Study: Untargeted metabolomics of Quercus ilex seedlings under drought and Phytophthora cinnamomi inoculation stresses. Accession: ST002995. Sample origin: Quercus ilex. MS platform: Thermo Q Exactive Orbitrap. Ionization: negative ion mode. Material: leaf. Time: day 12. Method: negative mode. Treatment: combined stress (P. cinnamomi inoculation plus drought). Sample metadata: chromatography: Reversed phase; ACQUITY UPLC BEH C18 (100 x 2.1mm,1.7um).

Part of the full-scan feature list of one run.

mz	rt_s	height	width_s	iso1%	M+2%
585.255	460	5.0e5	6	-	-
507.244	460	5.0e5	5	-	-
379.270	461	5.8e5	5	-	-
223.097	461	5.3e5	3	-	-
117.929	462	2.3e6	7	-	-
280.898	462	7.9e5	155	-	-
509.166	462	7.9e5	3	-	-
575.249	462	7.2e5	4	-	-
689.281	462	6.8e5	5	41	-
463.220	462	4.9e5	7	29	-
509.223	462	4.8e5	5	-	-
375.166	462	4.6e5	6	-	-
637.211	462	2.7e6	4	32	-
475.218	462	9.1e5	4	-	-
621.195	462	6.3e5	3	-	-
183.102	462	5.6e5	5	-	-
775.319	462	4.7e5	4	38	-
641.260	463	5.3e5	7	44	-
563.235	463	5.3e5	5	-	-
115.921	464	3.4e6	7	-	-
577.286	464	2.7e6	7	27	-
645.274	464	6.4e5	5	26	-
655.333	464	5.1e5	8	37	-
551.249	464	4.6e5	5	-	-
567.338	465	1.8e6	4	28	-
209.082	465	1.2e6	5	-	-
521.332	465	7.2e5	4	-	-
635.327	465	6.9e5	5	31	-
555.207	465	6.7e5	3	-	-
561.216	466	3.1e6	5	26	-
447.223	466	1.7e6	4	19	-
503.250	466	9.6e5	5	29	-
537.291	466	8.2e5	4	-	-
495.234	466	6.8e5	5	-	-
755.162	466	5.8e5	6	56	-
780.045	466	5.1e5	4	77	-
473.273	466	2.8e6	5	28	-
495.187	466	2.6e6	5	25	-
477.176	466	8.9e5	3	-	-
435.224	466	8.6e5	9	-	-
491.232	466	7.4e5	5	42	-
271.155	466	6.2e5	3	-	-
315.181	466	5.2e5	4	-	-
269.176	467	3.4e6	3	17	-
799.188	467	8.8e5	4	39	-
337.163	467	5.6e5	3	-	-
303.218	467	4.5e5	5	-	-
549.255	468	4.0e6	6	26	-
607.203	468	3.7e6	3	34	-
561.197	468	2.6e6	3	27	-
361.187	468	2.1e6	6	18	-
675.190	468	1.1e6	3	-	-
241.106	468	9.6e5	4	-	-
629.184	468	6.9e5	3	-	-
513.231	469	1.3e6	5	25	-
617.242	469	6.0e5	8	28	-
539.249	469	5.2e5	4	-	-
461.239	470	2.5e6	4	24	-
637.211	470	1.6e6	5	31	-
569.202	470	1.4e6	3	27	-
727.258	470	1.2e6	3	34	-
529.227	470	9.7e5	4	28	-
215.129	470	9.1e5	3	-	-
597.292	470	8.6e5	10	30	-
605.279	470	5.9e5	4	-	-
551.272	471	8.6e5	3	-	-
517.265	471	8.6e5	4	-	-
701.281	471	6.0e5	3	-	-
415.197	471	5.6e5	7	-	-
601.323	471	3.8e6	4	33	-
469.229	471	1.6e6	3	28	-
635.327	471	1.0e6	4	-	-
503.211	471	5.9e5	5	20	-
537.216	471	5.6e5	3	-	-
204.970	471	5.5e5	118	-	-
669.311	471	4.6e5	5	-	-
739.166	472	2.9e6	4	34	13
112.982	472	2.6e6	33	-	-
493.208	472	2.5e6	4	25	-
567.338	472	2.4e6	4	33	-
611.247	472	2.3e6	4	30	-
695.250	472	1.4e6	3	32	-
645.222	472	8.9e5	3	48	-
631.205	472	8.0e5	4	32	-
679.234	472	7.0e5	4	-	-
467.171	472	6.9e5	3	-	-
248.950	472	6.4e5	91	-	-
521.332	472	5.9e5	4	-	-
513.176	473	6.6e5	3	-	-
795.286	473	6.1e5	3	38	-
477.176	474	1.6e6	5	23	-
603.339	474	1.0e6	3	32	-
511.218	474	5.1e5	5	-	-
89.024	475	1.3e6	354	-	-
587.249	475	4.6e5	3	-	-
615.244	476	3.3e6	4	33	-
495.187	476	1.9e6	4	27	-
151.040	476	1.4e6	114	-	-
601.229	476	8.6e5	6	35	-
599.307	476	6.3e5	17	31	-
721.307	476	4.9e5	3	-	-
117.929	476	2.4e6	7	-	-
555.223	476	1.9e6	5	30	-
517.228	476	1.8e6	4	-	-
99.926	476	8.6e5	66	-	-
677.150	477	3.6e6	4	38	9
481.229	477	2.5e6	3	27	-
521.223	477	1.6e6	3	28	-
615.302	477	1.6e6	5	33	-
791.144	477	1.4e6	4	37	-
549.216	477	5.3e5	3	-	-
110.976	478	3.8e6	71	-	-
115.921	478	3.6e6	16	-	-
477.234	478	1.8e6	4	27	-
493.247	478	1.6e6	5	34	-
513.231	478	1.1e6	4	28	-
695.401	478	7.8e5	3	38	-
112.419	478	6.3e5	14	-	-
459.273	478	6.2e5	5	-	-
397.272	478	5.3e5	5	-	-
507.244	478	4.3e5	7	-	-
577.286	479	4.0e6	7	30	9
563.307	479	1.2e6	4	34	-
645.274	479	7.0e5	8	35	-
113.555	479	6.3e5	5	-	-
607.275	479	4.5e5	3	-	-
739.166	480	3.6e6	3	44	11
481.208	480	2.5e6	3	30	-
691.297	480	1.9e6	4	35	-
565.190	480	1.8e6	4	34	-
273.207	480	8.9e5	4	-	-
497.202	480	7.6e5	5	-	-
853.159	480	7.6e5	3	44	-
577.265	480	7.4e5	4	-	-
549.174	480	6.6e5	3	-	-
527.213	480	6.1e5	3	-	-
248.971	480	5.9e5	184	-	-
613.322	480	5.5e5	3	-	-
519.185	480	1.7e6	4	-	-
403.197	480	8.0e5	5	23	-
549.255	480	7.0e5	10	-	-
587.173	480	4.9e5	3	-	-
473.181	480	4.8e5	3	-	-
112.982	481	2.5e6	22	-	-
78.959	481	1.8e6	6	-	-
193.087	481	1.7e6	4	-	-
483.224	481	1.2e6	3	25	-
479.156	481	1.1e6	7	25	-
305.082	481	9.4e5	4	25	77
637.322	482	5.9e5	5	38	-
112.418	482	5.5e5	7	-	-
249.111	483	1.2e6	4	-	-
443.228	483	8.5e5	7	-	-
797.172	483	5.6e5	6	51	-
183.139	483	4.7e5	3	-	-
551.343	484	5.5e5	6	-	-
571.218	484	4.9e5	4	-	-
378.151	484	4.9e5	3	-	-
475.289	485	3.2e6	5	25	-
408.305	485	2.2e6	4	-	-
443.192	485	1.8e6	4	26	-
601.323	485	1.7e6	10	31	7
310.163	485	1.4e6	3	-	-
395.205	485	5.3e5	7	-	-
703.296	485	4.4e5	4	-	-
639.338	485	1.1e6	5	39	-
740.170	485	4.5e5	4	-	-
115.921	486	3.8e6	4	-	-
695.401	487	4.1e6	4	46	13
763.388	487	1.6e6	4	44	-
225.149	487	4.9e5	4	-	-
781.347	487	4.4e5	4	-	-
112.982	488	2.8e6	11	-	-
221.947	488	2.6e6	191	6	-
597.198	488	1.2e6	8	36	-
841.459	488	9.1e5	3	-	-
841.199	488	4.7e5	4	50	-
537.233	488	4.4e5	3	-	-
112.982	489	1.9e6	4	-	-
529.265	489	1.1e6	4	31	-
781.177	489	5.7e5	3	-	-
112.419	489	5.6e5	5	-	-
115.921	490	4.1e6	16	-	-
431.192	490	4.4e5	5	-	-
144.923	490	1.9e6	97	-	-
513.231	490	6.2e5	5	-	-
112.981	491	2.6e6	5	-	-
629.280	491	8.6e5	3	32	-
99.926	491	7.8e5	6	-	-
669.385	493	9.0e5	4	-	-
595.312	493	4.5e5	3	-	-
112.977	493	4.4e5	5	-	-
251.129	494	9.6e5	5	-	-
565.286	494	6.6e5	3	-	-
671.401	494	5.0e5	5	-	-
719.313	494	1.0e6	4	44	-
112.982	495	2.5e6	8	-	-
477.213	495	1.8e6	3	26	-
443.229	495	1.1e6	7	25	-
627.263	496	3.3e6	5	31	-
